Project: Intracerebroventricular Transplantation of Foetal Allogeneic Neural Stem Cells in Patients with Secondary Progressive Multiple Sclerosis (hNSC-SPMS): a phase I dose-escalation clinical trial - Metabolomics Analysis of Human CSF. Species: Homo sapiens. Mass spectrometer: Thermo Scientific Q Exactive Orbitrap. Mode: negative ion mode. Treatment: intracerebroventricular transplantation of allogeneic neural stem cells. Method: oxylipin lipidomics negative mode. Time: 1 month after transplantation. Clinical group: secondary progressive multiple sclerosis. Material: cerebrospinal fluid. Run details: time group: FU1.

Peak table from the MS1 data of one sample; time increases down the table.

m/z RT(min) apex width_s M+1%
191.928 0.81 4.3e4 4 -
373.843 0.81 4.2e4 3 -
366.057 0.81 4.0e4 3 -
156.915 0.81 3.9e4 4 -
446.834 0.81 3.6e4 2 -
175.849 0.81 3.6e4 3 -
209.833 0.82 2.0e5 4 -
181.838 0.82 1.5e5 5 -
171.006 0.82 1.3e5 15 -
274.104 0.82 1.2e5 5 -
337.867 0.82 1.2e5 5 -
253.861 0.82 1.1e5 3 -
251.863 0.82 1.1e5 3 -
455.781 0.82 1.1e5 4 -
319.879 0.82 8.9e4 4 -
339.863 0.82 8.2e4 4 -
293.877 0.82 7.2e4 5 -
352.783 0.82 5.9e4 3 -
350.786 0.82 5.6e4 3 -
417.807 0.82 5.2e4 4 -
302.395 0.82 5.0e4 3 -
212.886 0.82 5.0e4 3 -
142.875 0.82 4.9e4 5 -
255.858 0.82 4.4e4 2 -
168.849 0.82 4.0e4 3 -
431.776 0.82 3.9e4 3 -
218.817 0.82 3.9e4 4 -
187.891 0.82 3.2e4 2 -
315.859 0.83 1.7e5 5 -
184.903 0.83 7.9e4 5 -
161.875 0.83 7.9e4 4 -
165.843 0.83 6.5e4 5 -
361.846 0.83 5.0e4 5 -
218.874 0.83 4.2e4 4 -
203.844 0.83 4.1e4 4 -
219.863 0.83 4.0e4 3 -
411.817 0.83 3.9e4 3 -
220.814 0.83 3.6e4 3 -
535.722 0.83 3.3e4 2 -
593.122 0.83 2.2e4 3 -
161.849 0.83 2.3e5 4 -
163.846 0.83 2.1e5 4 -
275.958 0.83 1.8e5 7 -
129.866 0.83 1.5e5 6 -
159.878 0.83 1.1e5 4 -
141.867 0.83 1.0e5 5 -
359.849 0.83 7.7e4 5 -
234.869 0.83 7.2e4 6 -
185.894 0.83 5.5e4 4 -
198.889 0.83 4.6e4 2 -
214.884 0.83 3.3e4 2 -
375.840 0.83 3.1e4 3 -
240.064 0.83 2.8e4 3 -
158.892 0.83 2.7e4 3 -
224.032 0.83 2.2e4 3 -
123.877 0.84 8.7e4 6 -
143.864 0.84 5.3e4 4 -
286.862 0.84 4.1e4 3 -
220.871 0.84 3.6e4 2 -
241.793 0.84 3.4e4 3 -
200.886 0.84 3.0e4 2 -
325.888 0.84 3.7e4 2 -
228.903 0.84 3.2e4 3 -
238.932 0.85 3.1e4 2 -
104.953 0.85 2.8e4 2 -
306.919 0.85 2.4e4 2 -
132.966 0.86 9.1e4 2 -
126.880 0.86 8.6e4 3 -
159.859 0.86 8.1e4 4 -
199.873 0.86 6.8e4 2 -
128.877 0.86 6.2e4 3 -
187.873 0.86 5.2e4 3 -
201.870 0.86 5.1e4 2 -
221.834 0.86 5.0e4 5 -
172.867 0.86 4.6e4 2 -
207.931 0.86 4.5e4 2 -
189.870 0.86 4.0e4 3 -
223.831 0.86 3.7e4 2 -
126.872 0.86 3.1e4 4 -
144.872 0.86 2.8e4 4 -
221.825 0.86 2.8e4 2 -
148.949 0.86 2.4e4 2 -
156.958 0.86 2.4e4 2 -
217.952 0.87 8.3e4 3 -
151.025 0.88 2.5e5 2 -
161.961 0.88 2.4e5 39 -
187.977 0.88 2.2e5 1 -
119.034 0.88 2.0e5 7 -
243.062 0.88 1.9e5 2 -
457.941 0.88 1.8e5 3 -
232.976 0.88 1.7e5 1 -
448.021 0.88 1.6e5 1 -
289.974 0.88 1.6e5 2 -
133.050 0.88 1.5e5 2 -
279.039 0.88 1.4e5 2 -
187.022 0.88 1.3e5 3 -
435.959 0.88 1.3e5 3 -
267.074 0.88 9.6e4 2 -
341.909 0.88 7.7e4 20 -
363.881 0.88 6.2e4 15 -
169.899 0.88 5.7e4 3 -
488.870 0.88 5.7e4 14 -
267.945 0.88 5.6e4 2 -
234.915 0.88 5.4e4 1 -
211.894 0.88 4.3e4 2 -
332.961 0.88 4.0e4 2 -
405.029 0.88 3.9e4 2 -
524.847 0.88 3.8e4 2 -
176.904 0.88 3.7e4 6 -
409.011 0.88 3.5e5 1 -
129.018 0.88 3.0e5 3 -
132.867 0.88 2.8e5 5 -
245.983 0.88 2.8e5 2 -
173.009 0.88 2.5e5 3 -
103.919 0.88 2.5e5 41 -
365.136 0.88 2.4e5 1 -
180.066 0.88 2.4e5 2 -
218.103 0.88 2.4e5 1 -
130.086 0.88 2.3e5 2 -
203.014 0.88 1.9e5 2 -
123.901 0.88 1.9e5 37 -
285.073 0.88 1.7e5 2 -
134.864 0.88 1.7e5 5 -
240.049 0.88 1.7e5 1 -
202.072 0.88 1.7e5 2 -
338.119 0.88 1.6e5 1 -
180.917 0.88 1.6e5 4 -
130.050 0.88 1.6e5 2 -
185.993 0.88 1.6e5 2 -
124.890 0.88 1.6e5 12 -
208.983 0.88 1.5e5 3 -
237.915 0.88 1.5e5 11 -
261.042 0.88 1.5e5 2 -
303.084 0.88 1.5e5 2 -
276.086 0.88 1.5e5 2 -
205.035 0.88 1.4e5 1 -
242.067 0.88 1.3e5 2 -
432.985 0.88 1.3e5 1 -
467.959 0.88 1.3e5 2 -
466.969 0.88 1.3e5 1 -
260.078 0.88 1.3e5 2 -
269.942 0.88 1.3e5 2 -
479.923 0.88 1.2e5 3 -
313.052 0.88 1.1e5 1 -
510.852 0.88 1.1e5 12 -
213.001 0.88 1.0e5 5 -
189.957 0.88 1.0e5 58 -
171.946 0.88 1.0e5 3 -
258.997 0.88 1.0e5 2 -
315.097 0.88 9.8e4 1 -
160.061 0.88 9.8e4 2 -
207.923 0.88 9.6e4 13 -
311.956 0.88 9.4e4 2 -
325.016 0.88 9.2e4 3 -
201.993 0.88 8.9e4 2 -
325.066 0.88 8.5e4 2 -
371.011 0.88 8.5e4 2 -
104.927 0.88 8.5e4 41 -
257.076 0.88 8.5e4 3 -
243.968 0.88 8.3e4 2 -
303.034 0.88 8.2e4 2 -
136.862 0.88 7.9e4 4 -
155.951 0.88 7.6e4 6 -
143.951 0.88 7.3e4 4 -
551.149 0.88 7.3e4 2 -
263.009 0.88 7.2e4 2 -
381.040 0.88 7.2e4 1 -
235.974 0.88 7.1e4 2 -
252.980 0.88 7.0e4 2 -
117.018 0.88 6.9e4 4 -
257.900 0.88 6.8e4 5 -
112.039 0.88 6.8e4 107 -
230.013 0.88 6.7e4 2 -
144.066 0.88 6.7e4 3 -
353.950 0.88 6.1e4 3 -
292.943 0.88 6.0e4 3 -
282.060 0.88 6.0e4 2 -
169.061 0.88 5.6e4 63 -
155.045 0.88 5.5e4 8 -
187.991 0.88 5.4e4 1 -
546.829 0.88 5.3e4 5 -
142.050 0.88 4.9e4 13 -
125.898 0.88 4.8e4 23 -
371.920 0.88 4.6e4 2 -
116.034 0.88 4.4e4 2 -
237.002 0.88 4.3e4 1 -
390.001 0.88 4.3e4 9 -
347.885 0.88 4.3e4 1 -
232.914 0.88 4.3e4 2 -
269.088 0.88 4.2e4 1 -
136.039 0.88 4.0e4 30 -
568.811 0.88 3.9e4 8 -
525.918 0.88 3.8e4 2 -
291.942 0.88 3.8e4 2 -
537.882 0.88 3.7e4 2 -
154.050 0.88 3.7e4 80 -
208.974 0.88 3.7e4 2 -
286.935 0.88 3.7e4 3 -
139.016 0.88 3.6e4 27 -
363.891 0.88 3.6e4 26 -
